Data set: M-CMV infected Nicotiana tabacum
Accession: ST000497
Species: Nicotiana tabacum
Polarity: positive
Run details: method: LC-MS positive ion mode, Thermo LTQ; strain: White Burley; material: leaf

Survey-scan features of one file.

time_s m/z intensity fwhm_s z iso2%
365 837.1 1.2e4 3 - -
365 599.7 1.2e4 7 - -
365 667.8 1.2e4 4 - -
365 964.7 1.2e4 3 - -
365 374.3 1.2e4 3 - -
365 840.9 1.2e4 6 - -
365 750.4 1.1e4 2 - -
365 843.8 1.1e4 3 - -
365 759.4 1.1e4 8 - -
365 734.8 1.1e4 5 - -
365 626.7 1.0e4 3 - -
365 922.4 1.0e4 3 - -
365 919.8 9.0e3 4 - -
365 210.2 4.5e4 3 - -
365 877.0 3.1e4 3 - -
365 462.3 2.7e4 3 1 -
365 862.9 2.5e4 2 1 -
365 977.9 2.3e4 4 1 -
365 816.9 2.2e4 4 - -
365 208.2 2.0e4 3 - -
365 768.0 1.9e4 4 - -
365 892.7 1.8e4 6 - -
365 913.7 1.7e4 7 - -
365 853.4 1.7e4 3 - -
365 838.6 1.7e4 2 - -
365 938.8 1.7e4 2 - -
365 641.7 1.6e4 4 1 -
365 646.0 1.4e4 3 - -
365 149.0 1.4e4 6 - -
365 605.7 1.4e4 4 - -
365 684.7 1.3e4 6 - -
365 982.8 1.2e4 3 - -
365 747.2 1.1e4 3 - -
365 974.6 1.0e4 6 - -
365 748.7 9.5e3 4 - -
366 617.7 4.1e4 5 1 -
366 951.8 3.8e4 2 1 -
366 849.0 3.7e4 2 - -
366 955.7 3.6e4 4 1 -
366 929.9 3.4e4 3 1 -
366 883.1 3.0e4 2 - -
366 209.2 3.0e4 2 - -
366 705.0 2.9e4 3 - -
366 619.8 2.4e4 3 1 -
366 997.9 2.2e4 4 1 -
366 847.7 2.0e4 3 - -
366 927.6 1.9e4 3 1 -
366 854.6 1.8e4 4 - -
366 925.6 1.8e4 5 1 -
366 612.7 1.8e4 3 - -
366 985.7 1.8e4 3 - -
366 823.7 1.7e4 3 - -
366 742.7 1.7e4 7 - -
366 792.8 1.6e4 10 - -
366 639.7 1.5e4 8 - -
366 875.6 1.4e4 5 - -
366 919.2 1.4e4 2 - -
366 923.8 1.3e4 4 - -
366 832.5 1.2e4 5 - -
366 740.6 1.2e4 3 - -
366 536.5 1.2e4 2 - -
366 532.4 1.1e4 5 - -
366 670.0 1.1e4 4 - -
366 948.8 1.1e4 4 - -
366 900.9 1.0e4 6 - -
366 907.3 5.6e4 2 - -
366 944.0 3.5e4 6 - -
366 606.5 2.4e4 3 - -
366 762.1 2.3e4 3 1 -
366 829.9 2.2e4 3 1 -
366 689.9 2.2e4 4 - -
366 835.6 1.9e4 8 - -
366 794.8 1.9e4 6 - -
366 715.6 1.8e4 2 - -
366 915.9 1.8e4 5 - -
366 891.9 1.7e4 5 - -
366 722.8 1.6e4 4 1 -
366 884.7 1.5e4 5 - -
366 744.6 1.5e4 3 - -
366 895.7 1.5e4 5 - -
366 772.9 1.4e4 3 - -
366 696.0 1.3e4 4 1 -
366 994.2 1.3e4 6 - -
366 971.8 1.3e4 3 - -
366 950.2 1.3e4 4 - -
366 675.9 1.2e4 2 - -
366 957.1 1.1e4 3 - -
366 530.1 9.0e3 3 - -
366 426.3 2.5e4 3 - -
366 856.1 2.3e4 3 - -
366 786.5 1.5e4 1 - -
366 824.4 1.4e4 3 - -
366 407.6 1.2e4 10 - -
366 663.0 1.2e4 5 - -
366 690.6 1.1e4 8 - -
366 717.9 1.0e4 1 - -
366 652.7 1.0e4 5 - -
366 587.1 9.8e3 5 - -
366 947.8 9.2e3 6 - -
367 825.6 4.0e4 3 - -
367 706.9 2.3e4 5 - -
367 265.2 2.1e4 2 - -
367 842.4 2.1e4 2 - -
367 537.5 1.6e4 4 - -
367 987.1 1.5e4 3 - -
367 859.8 1.3e4 3 - -
367 989.2 1.2e4 2 - -
367 661.0 1.1e4 5 - -
367 709.1 1.0e4 6 - -
367 760.1 9.4e3 13 - -
367 409.7 5.3e4 2 - -
367 454.2 3.7e4 3 1 -
367 827.9 3.6e4 3 1 -
367 433.5 2.5e4 3 1 -
367 684.2 2.3e4 5 - -
367 440.3 1.8e4 2 - -
367 427.3 1.7e4 2 - -
367 416.4 1.6e4 4 - -
367 654.2 1.5e4 3 - -
367 850.6 1.4e4 5 - -
367 696.2 1.3e4 2 - -
367 833.0 1.3e4 6 - -
367 651.9 1.2e4 4 - -
367 153.1 9.5e3 5 - -
367 921.1 9.0e3 4 - -
368 996.1 1.4e4 7 - -
368 297.3 1.3e4 3 - -
368 864.7 2.2e4 6 - -
368 882.7 2.1e4 3 - -
368 239.3 9.9e3 5 - -
369 856.7 1.1e4 10 1 -
369 906.2 4.8e4 8 - -
369 741.8 2.5e4 2 - -
369 586.4 1.5e4 4 - -
369 535.9 1.4e4 2 - -
369 656.7 1.0e4 2 - -
369 853.7 9.1e3 10 - -
369 628.5 4.6e4 4 1 14
369 908.3 4.1e4 7 1 -
369 568.7 3.3e4 2 1 16
369 983.2 2.2e4 7 1 -
369 905.6 1.9e4 7 - -
369 616.7 1.6e4 6 - -
369 822.7 1.5e4 15 - -
369 820.8 1.4e4 9 - -
369 897.8 1.3e4 10 - -
369 929.2 1.1e4 3 - -
370 702.6 4.6e4 10 - -
370 551.6 2.5e4 2 1 -
370 945.0 2.2e4 6 - -
370 546.4 2.0e4 2 1 -
370 392.3 1.5e4 3 - -
370 684.6 1.3e4 9 - -
370 566.6 1.3e4 4 - -
370 824.8 1.2e4 9 - -
370 787.5 1.2e4 4 - -
370 830.8 1.1e4 4 1 -
370 649.8 9.5e3 6 1 -
370 981.2 2.4e4 7 - -
370 791.9 2.3e4 4 - -
370 786.5 1.4e4 3 - -
370 761.4 9.1e3 2 - -
371 959.9 3.9e4 3 - -
371 633.8 2.0e4 13 - -
371 880.7 1.9e4 10 - -
371 893.7 1.6e4 9 - -
371 916.7 1.5e4 5 - -
371 686.5 1.2e4 3 - -
371 819.6 9.2e3 8 - -
371 615.7 4.5e4 6 - -
371 982.2 2.5e4 9 - -
371 943.8 2.2e4 7 - -
371 797.7 2.2e4 3 - -
371 836.6 2.0e4 8 - -
371 913.7 1.5e4 3 - -
371 984.5 1.2e4 7 1 -
371 688.5 1.2e4 3 - -
371 950.8 1.0e4 8 - -
371 852.7 1.0e4 9 - -
371 618.6 9.8e3 6 - -
371 593.8 9.6e3 5 - -
371 664.7 9.1e3 12 - -
371 827.7 8.9e3 4 - -
372 980.2 3.2e4 9 - -
372 301.3 2.1e4 8 - -
372 964.6 1.8e4 5 - -
372 762.3 1.4e4 8 - -
372 192.3 1.3e4 4 - -
372 918.7 1.2e4 9 - -
372 938.6 1.2e4 5 - -
372 821.7 1.2e4 16 - -
372 902.6 1.0e4 11 - -
372 851.2 1.2e4 3 - -
372 606.7 1.1e4 4 - -
372 390.6 1.0e4 4 - -
372 780.6 1.2e4 5 - -
372 998.7 1.2e4 3 1 -
372 912.8 1.1e4 6 - -
372 781.7 1.0e4 9 - -
372 758.4 1.0e4 14 - -
373 635.5 4.0e4 4 1 -
373 664.2 1.1e4 5 - -
373 585.7 1.7e4 3 - -
373 409.3 1.7e4 2 - -
374 683.6 1.9e4 11 - -
374 873.7 1.8e4 10 - -
374 896.7 1.6e4 10 - -
374 802.5 1.2e4 4 - -
374 809.8 1.2e4 7 - -
374 826.8 1.1e4 4 - -
374 973.6 1.0e4 5 - -
374 823.9 9.7e3 10 - -
374 972.6 9.4e3 6 - -
374 914.8 9.3e3 10 - -
374 410.3 8.9e3 3 - -
374 244.2 8.8e3 7 - -
374 805.9 4.1e4 6 1 -
374 842.5 1.7e4 5 - -
374 838.8 1.0e4 3 - -
374 978.7 9.4e3 5 - -
375 903.8 2.0e4 11 - -
375 844.8 1.6e4 3 - -
375 919.7 1.2e4 5 - -
375 894.8 1.0e4 6 - -
375 704.5 1.0e4 7 - -
375 951.5 1.0e4 7 1 -
375 877.9 9.5e3 8 - -
375 845.4 5.6e4 6 1 23
375 769.8 5.1e4 3 1 27
375 764.5 4.9e4 2 1 22
375 907.6 3.5e4 3 - -
375 872.8 3.3e4 8 - -
375 923.8 1.3e4 2 - -
375 640.6 1.3e4 9 - -
375 922.7 1.1e4 6 - -
375 710.7 9.8e3 6 - -
375 947.9 9.7e3 5 - -
376 654.5 2.8e4 4 1 -
376 632.4 2.4e4 3 - -
376 904.7 2.0e4 8 - -
376 850.9 1.6e4 4 - -
376 955.9 1.4e4 9 1 -
376 794.5 1.3e4 6 - -
376 767.5 1.1e4 5 - -
376 785.7 1.1e4 11 1 -
376 991.8 1.1e4 4 - -
376 848.5 1.1e4 3 - -
376 910.1 1.9e4 4 - -
376 992.1 1.5e4 4 - -
376 839.7 1.5e4 6 - -
376 863.7 1.5e4 3 - -
376 895.6 1.2e4 8 - -
376 961.5 1.1e4 3 - -
376 838.4 1.1e4 10 - -
376 871.0 1.0e4 7 - -
376 642.4 9.8e3 6 - -
376 854.3 8.9e3 4 - -
377 882.0 4.5e4 3 1 29
377 638.5 3.6e4 4 1 -
377 871.8 3.5e4 5 - -
377 703.5 2.0e4 10 - -
377 637.6 1.8e4 4 - -
377 789.7 1.7e4 4 1 -
377 866.1 1.7e4 3 - -
377 659.8 1.6e4 3 - -
377 811.7 1.5e4 6 - -
377 833.6 1.4e4 2 - -
377 419.3 1.3e4 7 - -
377 892.2 1.3e4 9 - -
377 538.4 1.1e4 3 - -
377 930.7 9.1e3 3 - -
377 311.4 9.1e3 3 - -
377 840.5 5.0e4 5 1 -
377 187.0 4.2e4 15 - -
377 953.9 3.2e4 3 1 -
377 141.1 2.8e4 6 - -
377 784.5 2.3e4 5 - -
377 948.6 1.6e4 4 1 -
377 851.9 1.2e4 2 - -
377 832.6 1.1e4 3 - -
377 788.7 1.1e4 7 - -
377 969.8 1.0e4 3 - -
377 960.6 9.2e3 2 - -
377 834.6 3.1e4 10 - -
377 385.5 1.1e4 5 - -
377 574.3 9.9e3 9 - -
377 312.6 9.8e3 2 - -
378 882.3 5.6e4 5 1 23
378 850.2 3.7e4 3 1 20
378 881.5 2.9e4 8 - -
378 865.3 2.3e4 5 - -
378 904.4 1.9e4 2 - -
378 908.4 1.7e4 2 - -
378 573.6 1.1e4 3 - -
378 601.3 1.1e4 3 - -
378 762.6 9.9e3 6 - -
378 348.2 9.6e3 4 - -
378 868.1 8.9e3 5 - -
379 200.9 4.0e4 15 - -
379 207.1 1.2e4 24 - -
379 203.1 3.3e4 25 - -
380 93.0 4.2e4 20 - -
380 139.1 2.8e4 9 - -
381 287.0 2.2e4 41 - -
381 125.0 2.1e4 22 - -
381 105.1 1.8e4 42 - -
381 200.1 2.4e4 39 - -
381 206.1 1.5e4 30 - -
381 324.3 1.0e4 8 - -
381 285.2 9.2e3 11 - -
382 196.9 4.0e4 26 - -
382 86.1 8.9e3 12 - -
383 390.6 1.2e4 2 - -
383 165.0 2.3e4 37 - -
383 105.9 2.1e4 23 - -
383 179.3 1.9e4 5 - -
383 92.2 1.1e4 6 - -
383 297.9 1.0e4 7 - -
384 295.0 2.5e4 7 - -
384 295.9 1.5e4 12 - -
384 82.9 1.1e4 23 - -
384 232.1 9.7e3 25 - -
384 202.1 2.5e4 34 - -
384 323.9 9.8e3 3 - -
385 305.1 1.9e4 36 - -
385 303.5 1.9e4 10 - -
385 94.1 1.2e4 28 - -
386 204.1 5.1e4 22 - -
386 80.2 1.2e4 10 - -
386 193.2 1.2e4 38 - -
387 212.1 1.5e4 27 - -
387 214.1 9.3e3 31 - -
388 213.0 1.7e4 17 - -
388 288.1 9.0e3 20 - -
391 233.2 1.0e4 16 - -
392 194.0 2.4e4 28 - -
392 162.1 1.5e4 58 - -
395 209.9 2.9e4 34 - -
406 303.5 1.9e4 6 - -
428 303.5 1.1e4 6 - -
